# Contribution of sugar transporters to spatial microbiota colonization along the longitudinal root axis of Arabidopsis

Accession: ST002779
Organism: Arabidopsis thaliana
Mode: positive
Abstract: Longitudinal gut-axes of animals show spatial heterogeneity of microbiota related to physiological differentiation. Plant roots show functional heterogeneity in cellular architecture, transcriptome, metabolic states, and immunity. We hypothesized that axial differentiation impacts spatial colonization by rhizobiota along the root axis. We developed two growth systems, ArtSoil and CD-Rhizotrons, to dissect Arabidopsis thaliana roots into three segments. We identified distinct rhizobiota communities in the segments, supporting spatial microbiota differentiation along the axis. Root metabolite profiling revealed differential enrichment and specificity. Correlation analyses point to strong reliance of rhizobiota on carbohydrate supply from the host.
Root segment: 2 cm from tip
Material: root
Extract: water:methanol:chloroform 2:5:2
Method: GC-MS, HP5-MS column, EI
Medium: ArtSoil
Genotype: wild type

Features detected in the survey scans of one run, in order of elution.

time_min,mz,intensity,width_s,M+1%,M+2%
21.68,192.991,3.3e3,6,-,-
21.69,357.060,2.5e3,2,-,-
21.69,346.079,2.1e3,14,-,-
21.73,431.080,2.8e3,14,-,-
21.73,217.084,2.3e3,4,-,-
21.73,295.097,7.0e3,2,32,20
21.73,369.115,4.9e3,2,-,-
21.73,356.064,4.0e3,11,-,-
21.73,357.064,3.0e3,7,-,-
21.73,221.080,1.6e4,3,25,13
21.73,327.015,6.4e3,1,33,-
21.73,255.013,2.4e3,10,26,-
21.73,370.113,2.0e3,2,-,-
21.74,331.058,4.0e3,11,-,-
21.74,192.990,3.8e3,2,-,-
21.74,370.116,2.1e3,2,-,-
21.74,343.024,3.1e3,6,-,-
21.75,405.073,4.4e3,53,-,-
21.75,118.996,2.7e3,33,-,-
21.84,450.203,3.7e3,2,46,28
21.84,346.080,2.1e3,7,-,-
21.84,324.152,1.0e4,2,32,-
21.84,217.093,1.0e4,2,22,12
21.84,192.994,3.6e3,4,-,-
21.84,271.111,2.7e3,2,-,-
21.84,269.036,2.0e3,5,-,-
21.84,169.065,3.4e3,2,-,-
21.85,328.024,2.3e3,4,-,-
21.85,162.968,2.3e3,19,21,-
21.86,329.026,2.1e3,16,-,-
21.87,269.037,2.2e3,8,-,-
21.88,133.013,7.5e3,30,-,-
21.88,231.109,3.3e3,2,-,-
21.88,346.086,2.5e3,2,-,-
21.88,344.154,2.2e3,2,-,-
21.88,205.224,2.2e3,1,-,-
21.88,507.215,2.1e3,2,47,36
21.88,403.035,2.0e3,5,41,-
21.88,361.162,1.6e4,2,31,17
21.88,433.201,1.5e4,2,42,28
